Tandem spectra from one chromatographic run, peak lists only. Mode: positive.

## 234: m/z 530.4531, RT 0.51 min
57.0701 1
165.0934 2
175.1130 1
208.1494 1
292.2100 8
429.2694 3
429.3947 2
456.3705 1
512.4407 2
530.4500 100

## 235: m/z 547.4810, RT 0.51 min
530.4532 100

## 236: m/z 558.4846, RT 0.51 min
530.4532 100
558.4855 35

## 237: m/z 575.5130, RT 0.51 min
530.4565 3
558.4888 100

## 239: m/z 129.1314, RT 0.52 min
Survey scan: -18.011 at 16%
40.9254 86
41.9859 86
45.0145 86
48.9133 86
50.0422 86
50.9059 86
55.0583 100
59.9248 86
98.9915 100
103.9932 100

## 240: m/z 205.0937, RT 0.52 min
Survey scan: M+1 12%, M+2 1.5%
43.0203 100
58.9508 50
64.0515 50
69.0714 50
79.0560 50
87.0468 100
94.9151 50
107.0944 50
161.0788 100
190.0861 100

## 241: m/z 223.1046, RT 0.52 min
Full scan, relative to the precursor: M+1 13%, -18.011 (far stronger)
45.0325 28
81.0742 14
87.0468 14
105.0334 14
107.0930 14
121.0440 14
123.0359 14
149.0273 100
191.0076 28
207.0440 41

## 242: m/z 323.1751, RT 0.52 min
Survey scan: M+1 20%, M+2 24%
79.0572 50
95.0918 50
105.0709 50
109.1021 100
120.0842 100
121.1028 50
133.0981 50
137.0425 50
163.1186 100
296.8094 100

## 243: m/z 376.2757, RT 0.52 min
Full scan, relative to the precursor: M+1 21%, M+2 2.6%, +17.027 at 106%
57.0712 4
209.1361 6
218.1369 1
275.1877 2
292.2126 10
293.1984 13
302.1991 24
358.2649 2
376.2791 100

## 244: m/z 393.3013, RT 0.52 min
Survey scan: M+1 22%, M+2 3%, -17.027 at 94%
57.0723 3
209.1361 5
275.1854 2
292.2150 10
293.1984 17
302.1991 26
358.2649 6
375.1187 3
376.2791 100
377.2693 5

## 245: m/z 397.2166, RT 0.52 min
292.2150 2
293.1960 3
302.1966 5
376.2764 100

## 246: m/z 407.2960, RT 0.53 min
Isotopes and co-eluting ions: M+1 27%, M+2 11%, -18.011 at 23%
57.0702 11
69.0703 18
71.0891 5
111.1194 6
149.0273 100
167.0368 5
322.1934 3
376.2682 11
380.2780 7
390.2858 48

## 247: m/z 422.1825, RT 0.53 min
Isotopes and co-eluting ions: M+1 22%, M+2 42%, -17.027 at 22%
103.9545 7
120.9590 11
131.9672 7
149.0307 9
226.9820 9
259.1578 21
269.0374 9
376.2791 24
377.2802 100
390.2969 14

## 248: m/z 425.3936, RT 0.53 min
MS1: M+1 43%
44.0374 20
121.1074 40
133.1030 40
149.0324 60
161.1341 40
189.1765 40
259.1465 40
294.2027 40
377.2830 100
425.3913 40

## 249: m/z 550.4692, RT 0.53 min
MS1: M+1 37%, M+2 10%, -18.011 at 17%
43.0544 7
109.1050 7
133.9605 13
175.1336 13
256.2722 20
259.1872 13
266.9002 13
376.2600 13
532.4656 20
550.4675 100

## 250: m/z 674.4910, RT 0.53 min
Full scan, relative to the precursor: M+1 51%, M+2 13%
163.1132 28
256.2700 28
323.1906 43
433.1920 28
471.2555 43
489.2812 28
527.3282 28
545.3226 28
550.4741 100
550.6456 28

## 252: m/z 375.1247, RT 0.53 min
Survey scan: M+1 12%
57.0723 77
175.0910 4
190.1211 5
206.1412 4
207.1453 20
234.1285 8
259.1558 7
291.2095 100
318.2003 8
332.2479 7

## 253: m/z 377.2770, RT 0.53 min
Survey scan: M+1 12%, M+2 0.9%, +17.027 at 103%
57.0713 2
209.1363 1
210.1375 1
292.2152 1
293.2131 4
294.2006 5
302.1993 2
303.2018 10
359.2688 1
377.2779 100

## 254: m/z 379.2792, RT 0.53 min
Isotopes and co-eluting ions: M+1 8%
293.2107 3
294.2030 4
303.2018 9
359.2688 2
377.2806 100
379.2814 15

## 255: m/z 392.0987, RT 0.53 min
57.0702 49
149.0291 5
207.1210 40
224.1475 27
256.2769 5
290.1935 8
308.2096 100
374.2621 33
376.2712 5
379.2896 24

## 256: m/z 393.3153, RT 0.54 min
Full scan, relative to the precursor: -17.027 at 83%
57.0713 6
209.1384 12
275.1856 4
292.2152 18
293.1986 35
302.1993 48
358.2653 12
375.1217 4
376.2685 100
377.2669 7

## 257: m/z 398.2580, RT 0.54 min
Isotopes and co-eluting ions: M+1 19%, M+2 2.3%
292.2128 3
293.1986 6
302.1993 8
376.2712 100
398.2587 66

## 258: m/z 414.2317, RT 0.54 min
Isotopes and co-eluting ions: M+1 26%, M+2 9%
398.2587 84
414.2310 100

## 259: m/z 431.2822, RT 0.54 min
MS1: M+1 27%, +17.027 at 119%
57.0702 21
222.1342 3
289.1913 100
306.1898 29
307.2038 29
347.2219 2
373.2595 6
391.2613 24
414.2310 23

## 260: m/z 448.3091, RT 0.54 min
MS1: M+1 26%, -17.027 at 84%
57.0713 6
222.1301 2
246.1381 2
289.1889 44
306.1971 8
307.2013 19
373.2405 3
376.2740 17
391.2613 100
431.2845 25

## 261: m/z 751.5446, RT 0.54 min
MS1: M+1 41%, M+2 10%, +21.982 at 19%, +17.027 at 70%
376.2740 100

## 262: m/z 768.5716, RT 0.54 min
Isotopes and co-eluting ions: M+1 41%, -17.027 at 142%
376.2740 100
393.3044 30

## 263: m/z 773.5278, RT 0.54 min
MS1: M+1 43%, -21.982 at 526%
376.2767 24
393.3016 6
398.2587 100

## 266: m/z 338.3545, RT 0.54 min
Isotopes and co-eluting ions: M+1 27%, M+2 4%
55.0562 31
57.0713 70
69.0715 100
71.0891 42
81.0705 41
83.0885 84
95.0891 56
97.1032 75
109.1036 34
135.1212 35

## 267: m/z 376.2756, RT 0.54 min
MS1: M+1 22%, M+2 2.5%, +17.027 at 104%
57.0723 22
209.1363 25
218.1350 5
275.1880 8
292.2152 41
293.1986 56
302.1993 100
358.2653 11

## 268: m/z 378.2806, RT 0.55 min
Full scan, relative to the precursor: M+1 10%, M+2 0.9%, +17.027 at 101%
57.0713 3
209.1363 2
292.2128 5
293.2010 5
295.1994 3
302.1993 10
304.2035 5
376.2767 100
378.2803 73

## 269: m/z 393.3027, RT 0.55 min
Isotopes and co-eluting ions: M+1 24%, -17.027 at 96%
57.0723 4
209.1363 8
275.1856 3
292.2152 12
293.1986 25
302.1993 33
358.2653 8
375.1245 3
376.2685 100
377.2697 5

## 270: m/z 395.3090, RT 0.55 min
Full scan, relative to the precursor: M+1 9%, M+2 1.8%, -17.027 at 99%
293.1962 2
302.1969 3
376.2767 59
378.2803 100

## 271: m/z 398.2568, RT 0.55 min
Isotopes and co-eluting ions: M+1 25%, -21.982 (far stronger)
378.2803 45
398.2587 100

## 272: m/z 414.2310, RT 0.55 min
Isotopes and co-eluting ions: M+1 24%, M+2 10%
71.0867 12
85.1029 9
89.0619 9
121.0673 12
133.0901 7
165.0937 7
209.1201 3
271.1695 7
398.2587 100
414.2310 78

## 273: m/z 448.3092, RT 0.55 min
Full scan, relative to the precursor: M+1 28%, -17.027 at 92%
57.0723 5
289.1937 35
306.1922 8
307.2013 14
330.1915 5
373.2487 3
376.2767 10
391.2641 100
414.2310 7
431.2787 18

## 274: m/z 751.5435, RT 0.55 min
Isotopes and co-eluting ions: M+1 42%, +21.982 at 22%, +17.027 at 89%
376.2767 100

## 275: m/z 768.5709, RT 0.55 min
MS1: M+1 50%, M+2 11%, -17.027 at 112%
376.2740 100
393.3016 31

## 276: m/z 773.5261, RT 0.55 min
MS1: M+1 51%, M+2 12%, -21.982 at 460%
376.2712 79
393.3016 26
398.2587 100

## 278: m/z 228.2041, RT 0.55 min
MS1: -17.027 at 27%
43.0563 6
55.0573 28
57.0734 6
67.0565 49
69.0715 12
79.0561 8
81.0731 47
83.0873 15
95.0891 100
109.1066 35

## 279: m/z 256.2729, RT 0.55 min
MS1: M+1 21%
41.0397 7
43.0544 21
57.0713 33
69.0727 11
71.0856 10
74.0618 22
88.0779 73
102.0946 43
116.1091 15
256.2726 100

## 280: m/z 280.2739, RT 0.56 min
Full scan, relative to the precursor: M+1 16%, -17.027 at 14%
55.0542 38
57.0713 27
67.0553 47
69.0715 100
81.0731 74
83.0873 55
95.0891 88
97.1047 30
109.1051 47
149.0275 44

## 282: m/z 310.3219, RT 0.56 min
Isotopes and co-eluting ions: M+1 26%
55.0552 18
57.0713 22
69.0715 100
81.0705 20
83.0873 31
95.0891 29
97.1019 50
100.0797 17
109.1022 23
135.1197 19

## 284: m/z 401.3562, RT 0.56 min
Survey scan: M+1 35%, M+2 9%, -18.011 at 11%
81.0718 7
95.0864 12
105.0724 43
119.0839 9
135.1246 9
175.1208 11
177.1295 8
365.3332 12
383.3404 38
401.3556 100

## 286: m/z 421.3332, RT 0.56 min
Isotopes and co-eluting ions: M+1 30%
46.0645 3
119.0885 36
376.2769 100

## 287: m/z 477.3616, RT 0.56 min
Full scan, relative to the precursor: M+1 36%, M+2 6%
43.0185 5
60.0468 100
102.0946 64
376.2742 24

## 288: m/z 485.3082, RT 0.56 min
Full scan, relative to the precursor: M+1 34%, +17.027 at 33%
60.0468 11
91.0585 8
102.0931 11
105.0696 2
109.0684 2
133.1048 100
147.0866 3
149.1012 3
171.1084 5
376.2769 8

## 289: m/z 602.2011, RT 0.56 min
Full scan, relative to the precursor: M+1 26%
45.0344 27
89.0620 78
133.0902 59
177.1165 26
391.0503 91
435.0755 43
479.1079 33
497.1220 5
541.1504 4
585.1719 100

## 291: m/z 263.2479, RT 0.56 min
57.0734 50
67.0611 50
69.0680 50
71.0880 50
79.0548 100
91.0639 100
93.0704 100
95.0905 100
97.0700 100
219.1013 100

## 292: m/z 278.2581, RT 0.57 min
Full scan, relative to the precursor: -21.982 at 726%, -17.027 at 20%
43.0203 11
67.0553 47
69.0727 11
81.0705 100
83.0886 17
93.0731 23
95.0891 23
109.1066 17
121.1014 17
155.0769 17

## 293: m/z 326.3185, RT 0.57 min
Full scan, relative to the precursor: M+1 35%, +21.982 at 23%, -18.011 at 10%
44.0514 37
62.0607 100
67.0576 10
69.0715 16
81.0705 14
83.0873 18
95.0864 11
97.1033 9
121.1061 9
308.3060 8

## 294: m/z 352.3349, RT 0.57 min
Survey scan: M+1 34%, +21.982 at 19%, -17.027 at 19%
55.0531 43
62.0607 100
67.0588 43
69.0715 87
71.0868 76
81.0718 81
95.0891 79
109.1037 54
121.1061 76
123.1203 54

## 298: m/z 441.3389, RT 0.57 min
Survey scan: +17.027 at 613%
89.0620 3
95.0864 3
107.0888 3
109.1051 3
119.0885 100
121.0674 5
415.3303 3
423.3798 5

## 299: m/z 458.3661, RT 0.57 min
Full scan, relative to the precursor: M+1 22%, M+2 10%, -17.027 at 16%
45.0335 34
71.0868 52
89.0620 100
121.0690 58
133.0886 84
165.0956 47
209.1242 30
247.2132 28
291.2408 33
315.1917 81

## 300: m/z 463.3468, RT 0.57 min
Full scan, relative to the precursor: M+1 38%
43.0185 2
60.0457 32
73.0493 4
88.0779 100
133.0886 5
165.0938 4
209.1283 5
291.2384 4
315.1967 15
376.2796 36

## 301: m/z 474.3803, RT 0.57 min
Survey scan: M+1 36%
69.0692 3
83.0860 3
88.0753 5
97.1033 3
108.0128 3
126.0237 100
331.3444 3
349.3676 5
376.2715 12
474.3824 6

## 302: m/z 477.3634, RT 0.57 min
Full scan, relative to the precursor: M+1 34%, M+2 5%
43.0185 4
60.0457 100
102.0946 77
126.0252 2
376.2769 27

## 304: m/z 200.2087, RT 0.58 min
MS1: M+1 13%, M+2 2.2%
41.0414 26
43.0562 63
47.9236 17
57.0712 88
69.0702 26
71.0866 26
74.0604 26
88.0751 100
102.0958 43
200.2075 34

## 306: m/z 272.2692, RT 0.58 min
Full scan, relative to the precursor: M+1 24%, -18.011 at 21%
57.0701 9
70.0666 4
71.0854 3
85.1027 4
86.0622 23
100.0794 33
118.0889 6
212.2448 4
254.2557 100
272.2695 15

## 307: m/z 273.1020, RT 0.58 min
57.0712 4
72.0819 4
86.0622 21
87.0651 4
100.0808 31
101.0816 6
213.2472 4
254.2579 55
255.2584 100
273.1049 55

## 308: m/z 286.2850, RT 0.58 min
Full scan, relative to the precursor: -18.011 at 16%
57.0712 8
58.0671 5
71.0902 3
86.0622 24
100.0766 46
118.0889 8
226.2625 3
255.2561 5
268.2748 100
286.2872 21

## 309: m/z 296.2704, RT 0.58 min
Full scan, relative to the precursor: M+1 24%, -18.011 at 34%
67.0540 90
69.0702 64
81.0716 37
83.0884 37
93.0729 34
95.0862 57
109.1034 50
123.1185 69
135.1177 52
268.2748 100

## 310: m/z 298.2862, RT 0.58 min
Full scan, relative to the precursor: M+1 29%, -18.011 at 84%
44.0513 36
55.0551 42
62.0617 100
67.0540 27
69.0714 50
79.0559 18
81.0716 28
95.0876 26
121.1027 29
298.2904 26

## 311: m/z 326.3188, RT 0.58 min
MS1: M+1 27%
44.0504 41
62.0617 100
67.0563 7
69.0725 14
81.0729 6
83.0910 10
95.0862 12
97.1017 12
111.1179 5
308.3102 5

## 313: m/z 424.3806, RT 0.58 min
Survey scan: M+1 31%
45.0334 14
57.0701 14
71.0878 11
85.1014 20
89.0604 100
133.0915 69
197.0642 14
239.1523 14
261.0320 81
355.0797 61

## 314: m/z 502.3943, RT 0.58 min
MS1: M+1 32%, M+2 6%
71.0854 32
89.0631 89
121.0687 25
133.0883 100
165.0952 42
177.1179 37
209.1238 26
247.2104 25
291.2426 65
359.2176 78

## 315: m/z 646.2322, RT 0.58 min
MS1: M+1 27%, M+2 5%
89.0604 69
133.0899 100
165.0970 20
177.1217 29
291.2426 52
359.2229 42
391.0410 39
435.0834 35
485.3594 24
629.2024 75

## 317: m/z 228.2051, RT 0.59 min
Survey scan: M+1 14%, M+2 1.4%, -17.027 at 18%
55.0561 33
67.0563 82
69.0714 21
79.0571 9
81.0729 62
83.0884 20
91.0570 7
95.0903 100
97.1031 8
109.1049 31

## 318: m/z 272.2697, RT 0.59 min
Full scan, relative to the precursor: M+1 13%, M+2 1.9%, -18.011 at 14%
57.0712 9
70.0654 4
71.0890 5
86.0609 18
95.0889 7
100.0780 27
118.0889 4
212.2427 4
254.2579 100
272.2672 12

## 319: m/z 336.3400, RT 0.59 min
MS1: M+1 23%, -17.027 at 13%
57.0701 12
67.0552 12
69.0737 17
81.0716 21
83.0884 8
86.0596 8
95.0889 21
100.0808 12
254.2602 100
272.2741 11

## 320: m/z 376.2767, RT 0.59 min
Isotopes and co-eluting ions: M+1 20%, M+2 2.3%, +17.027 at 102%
57.0712 2
209.1380 3
218.1367 1
275.1875 1
292.2148 4
293.1982 5
302.2013 9
358.2646 1
376.2761 100

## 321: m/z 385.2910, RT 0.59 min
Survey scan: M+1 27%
67.0563 100
79.0559 85
81.0729 56
91.0556 90
93.0729 87
95.0876 42
105.0737 51
117.0724 35
119.0898 35
376.2761 91

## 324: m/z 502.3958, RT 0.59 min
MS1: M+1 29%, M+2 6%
71.0878 32
89.0631 71
119.0882 100
121.0671 29
133.0899 80
135.0834 49
165.0952 44
209.1217 27
291.2402 55
359.2202 63

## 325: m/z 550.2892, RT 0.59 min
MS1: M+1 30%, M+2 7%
89.0631 8
119.0882 8
133.0883 6
136.0652 100
165.0970 2
209.1258 2
247.2082 2
291.2546 4
359.2149 7
485.3749 5

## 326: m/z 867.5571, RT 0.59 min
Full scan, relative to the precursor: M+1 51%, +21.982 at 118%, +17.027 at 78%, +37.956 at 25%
311.2513 2
385.2929 100
695.5269 2
867.5579 16

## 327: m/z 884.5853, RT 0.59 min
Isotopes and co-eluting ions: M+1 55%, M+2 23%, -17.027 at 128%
385.2902 100
867.5621 2

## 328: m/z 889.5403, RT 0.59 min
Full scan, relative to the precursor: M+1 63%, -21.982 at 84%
385.2902 24
407.2748 1
505.2507 35
889.5434 100

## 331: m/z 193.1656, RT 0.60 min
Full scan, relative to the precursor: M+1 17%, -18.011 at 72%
59.0500 4
67.0597 3
73.0323 3
77.0445 3
79.0546 4
91.0583 4
93.0742 7
103.0565 18
105.0477 4
120.0841 100

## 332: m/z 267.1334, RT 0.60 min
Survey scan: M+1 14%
57.0340 32
61.0308 20
69.0363 82
81.0362 10
83.0487 20
85.0288 18
93.0729 88
105.0751 10
111.0453 13
121.0671 100

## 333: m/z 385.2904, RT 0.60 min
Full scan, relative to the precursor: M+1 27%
67.0563 100
79.0571 91
81.0716 55
91.0569 92
93.0715 96
95.0875 37
105.0722 56
107.0885 30
119.0898 41
131.0903 36

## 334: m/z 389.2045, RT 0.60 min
67.0563 37
79.0571 30
81.0716 20
91.0569 44
93.0715 39
105.0722 100
106.0758 63
107.0870 16
119.0882 18
131.0919 29

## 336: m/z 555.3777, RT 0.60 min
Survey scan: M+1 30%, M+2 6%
69.0351 3
81.0374 3
105.0722 94
120.0856 8
121.0687 52
129.0579 7
147.0709 3
180.1099 34
267.1296 3
376.2760 100

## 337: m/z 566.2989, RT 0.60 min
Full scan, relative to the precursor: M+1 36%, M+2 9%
105.0708 13
120.0841 22
121.0671 4
180.1080 100
376.2733 5

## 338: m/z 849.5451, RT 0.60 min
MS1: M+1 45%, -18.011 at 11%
180.1061 5
293.2318 4
311.2463 4
385.2874 100
521.2844 3
831.5496 3
849.5505 34

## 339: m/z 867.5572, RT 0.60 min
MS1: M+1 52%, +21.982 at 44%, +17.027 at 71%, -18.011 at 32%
311.2463 2
385.2901 100
867.5536 22

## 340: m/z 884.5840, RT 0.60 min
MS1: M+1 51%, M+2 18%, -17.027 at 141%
385.2901 100

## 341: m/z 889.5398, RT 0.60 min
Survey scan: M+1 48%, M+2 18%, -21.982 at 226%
385.2901 28
386.2894 1
388.3056 1
389.3199 1
407.2719 2
505.2538 29
889.5391 100

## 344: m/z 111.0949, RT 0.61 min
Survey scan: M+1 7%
41.0396 25
55.0301 100
65.0427 18
66.0348 25
67.0540 69
77.0408 16
82.0540 21
84.0816 10
94.0680 17
111.0956 14

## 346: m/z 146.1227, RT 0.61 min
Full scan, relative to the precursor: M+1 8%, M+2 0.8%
41.0396 25
43.0552 54
44.0513 100
69.0714 14
86.0987 81

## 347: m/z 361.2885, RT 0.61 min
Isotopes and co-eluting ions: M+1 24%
67.0563 92
69.0714 56
79.0546 61
81.0703 84
86.1000 50
91.0556 74
93.0715 100
95.0862 77
105.0736 45
119.0882 62

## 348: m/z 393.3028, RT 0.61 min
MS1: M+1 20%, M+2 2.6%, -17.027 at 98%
376.2760 100

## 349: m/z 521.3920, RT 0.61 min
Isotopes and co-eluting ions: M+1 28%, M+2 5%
86.1000 5
146.1231 12
376.2760 100

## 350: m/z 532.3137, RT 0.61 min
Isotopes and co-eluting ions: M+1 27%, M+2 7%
86.1000 28
89.0604 5
105.0736 24
121.0671 9
133.0867 5
146.1197 100
267.1319 4
277.2335 5
376.2760 42
403.2460 4

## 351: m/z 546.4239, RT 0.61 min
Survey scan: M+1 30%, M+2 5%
89.0631 70
133.0899 100
165.0970 20
177.1179 37
209.1258 20
247.2170 18
291.2449 50
335.2718 19
403.2573 46
529.3952 56

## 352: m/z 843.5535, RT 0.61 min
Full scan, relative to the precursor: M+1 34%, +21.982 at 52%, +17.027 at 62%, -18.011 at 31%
89.0644 7
291.2497 10
361.2901 39
385.2874 37
386.2811 8
403.2460 10
459.2662 15
505.2538 38
529.3920 18
843.5519 100

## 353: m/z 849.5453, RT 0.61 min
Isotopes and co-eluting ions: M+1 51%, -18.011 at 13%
269.2285 3
293.2462 3
311.2487 6
361.2848 2
367.3390 3
385.2901 100
387.3037 3
831.5212 3
843.5478 9
849.5505 36

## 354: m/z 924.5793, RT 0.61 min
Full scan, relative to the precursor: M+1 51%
293.2414 3
311.2438 3
365.3135 3
385.2929 38
442.3127 13
538.2759 3
539.2709 3
540.2928 19
849.5463 13
924.5793 100

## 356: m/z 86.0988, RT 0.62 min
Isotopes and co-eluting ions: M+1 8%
40.0179 43
41.0405 100
42.0396 50
43.0571 50
44.0168 50
45.0513 43
56.0523 100
57.0595 50
58.0671 43
59.0360 43

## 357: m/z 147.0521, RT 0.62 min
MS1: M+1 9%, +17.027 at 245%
41.0396 20
43.0543 35
44.0504 81
44.9805 94
53.0404 15
58.9993 20
61.0110 78
85.0133 20
86.1000 20
87.0284 100

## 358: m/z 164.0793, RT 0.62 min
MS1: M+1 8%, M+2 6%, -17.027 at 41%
56.0512 59
61.0121 100
84.0468 3
87.0284 5
88.0421 6
104.0562 3

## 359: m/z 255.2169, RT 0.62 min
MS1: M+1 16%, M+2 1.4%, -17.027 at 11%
55.0551 16
67.0551 34
69.0713 13
81.0716 38
83.0884 25
95.0875 100
97.1058 11
109.1049 47
123.1200 8
175.1539 8

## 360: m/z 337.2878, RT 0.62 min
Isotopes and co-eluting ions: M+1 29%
55.0551 34
67.0563 74
69.0713 53
81.0729 96
83.0871 54
93.0728 25
95.0875 100
97.1044 25
109.1034 43
123.1184 22

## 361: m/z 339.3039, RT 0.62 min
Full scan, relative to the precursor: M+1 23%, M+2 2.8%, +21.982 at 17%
55.0551 39
57.0340 26
67.0563 35
69.0713 100
81.0716 46
83.0884 64
95.0875 56
97.1030 46
109.1049 26
121.1042 30

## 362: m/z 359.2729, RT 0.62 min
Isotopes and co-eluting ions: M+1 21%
55.0551 50
57.0351 44
67.0551 79
69.0713 47
79.0571 85
81.0716 59
83.0871 58
91.0542 46
93.0715 64
95.0862 100

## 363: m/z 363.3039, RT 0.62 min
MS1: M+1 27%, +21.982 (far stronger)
67.0551 45
69.0713 44
79.0559 27
81.0729 100
93.0701 42
95.0875 80
107.0870 62
109.1049 25
121.1073 26
363.3017 58

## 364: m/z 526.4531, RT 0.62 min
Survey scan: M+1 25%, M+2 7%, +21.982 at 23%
45.0343 11
81.0716 8
89.0631 72
95.0862 11
133.0883 100
177.1160 34
221.1442 21
327.2097 65
363.3017 15
509.4195 13

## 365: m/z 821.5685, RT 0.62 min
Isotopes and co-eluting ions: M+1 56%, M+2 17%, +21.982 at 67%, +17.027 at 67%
311.2487 5
339.3033 100
385.2901 50
649.5352 2
821.5696 21

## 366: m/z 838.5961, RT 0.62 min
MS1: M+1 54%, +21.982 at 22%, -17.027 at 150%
339.3033 100
385.2873 71
649.5459 3
821.5656 3

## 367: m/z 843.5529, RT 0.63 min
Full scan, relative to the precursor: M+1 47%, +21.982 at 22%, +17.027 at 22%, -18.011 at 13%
339.3058 32
359.2681 1
361.2874 4
385.2873 16
387.3092 1
407.2775 2
459.2691 9
505.2505 23
649.5674 1
843.5558 100

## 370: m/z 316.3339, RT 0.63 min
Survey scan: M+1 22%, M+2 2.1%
41.0405 3
43.0552 10
57.0722 32
70.0665 19
71.0878 25
81.0703 3
85.1027 18
88.0790 42
106.0888 100
316.3347 100

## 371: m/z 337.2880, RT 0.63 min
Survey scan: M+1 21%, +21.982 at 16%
55.0540 27
57.0340 30
67.0574 84
69.0702 55
79.0559 25
81.0716 100
83.0884 42
95.0875 98
109.1034 42
316.3347 32

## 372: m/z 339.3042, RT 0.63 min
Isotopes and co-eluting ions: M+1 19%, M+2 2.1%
55.0551 40
57.0351 33
67.0563 36
69.0725 100
81.0716 44
83.0871 70
93.0728 25
95.0875 59
97.1030 45
121.1042 31

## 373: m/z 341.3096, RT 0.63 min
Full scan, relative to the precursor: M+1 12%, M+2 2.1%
55.0561 54
57.0351 68
67.0563 40
69.0713 100
71.0866 71
81.0716 81
83.0871 97
95.0875 53
121.1027 44
339.3058 64

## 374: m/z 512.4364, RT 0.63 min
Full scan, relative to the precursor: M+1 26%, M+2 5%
45.0362 14
57.0722 9
71.0866 17
73.0648 9
89.0617 100
133.0883 62
177.1160 46
257.2538 16
327.2148 21
495.4082 17

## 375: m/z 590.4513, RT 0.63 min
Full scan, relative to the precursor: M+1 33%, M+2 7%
71.0866 18
89.0631 75
133.0883 100
165.0970 19
177.1179 56
291.2449 66
335.2640 21
447.2772 34
573.4264 92
590.4551 43

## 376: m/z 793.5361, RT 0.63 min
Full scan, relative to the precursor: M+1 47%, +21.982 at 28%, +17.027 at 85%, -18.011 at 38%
133.0883 3
291.2449 5
311.2710 100
335.2666 3
385.2901 45
447.2712 4
573.4230 7
590.4688 5
621.5056 6
793.5308 16

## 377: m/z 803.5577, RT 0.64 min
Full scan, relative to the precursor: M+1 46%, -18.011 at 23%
269.2308 3
293.2365 5
311.2710 18
339.3007 100
385.2845 74
386.2948 2
475.2906 4
785.5383 8
793.5308 5
803.5585 44

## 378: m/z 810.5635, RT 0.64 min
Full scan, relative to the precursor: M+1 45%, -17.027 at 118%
311.2685 100
339.3033 12
385.2901 62
621.5056 2
803.5625 5
810.5574 2

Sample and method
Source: Homo sapiens
MS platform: ABI Sciex 6600 TripleTOF
Study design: Untargeted metabolomics of MCF-7 breast cancer cells comparing control cells with YEATS4 knockdown cells. The study tests how this histone crotonylation reader affects fatty acid metabolism. Pooled QC samples were also run.
Material: breast cancer cells
Strain: MCF-7
Genotype: wild type
This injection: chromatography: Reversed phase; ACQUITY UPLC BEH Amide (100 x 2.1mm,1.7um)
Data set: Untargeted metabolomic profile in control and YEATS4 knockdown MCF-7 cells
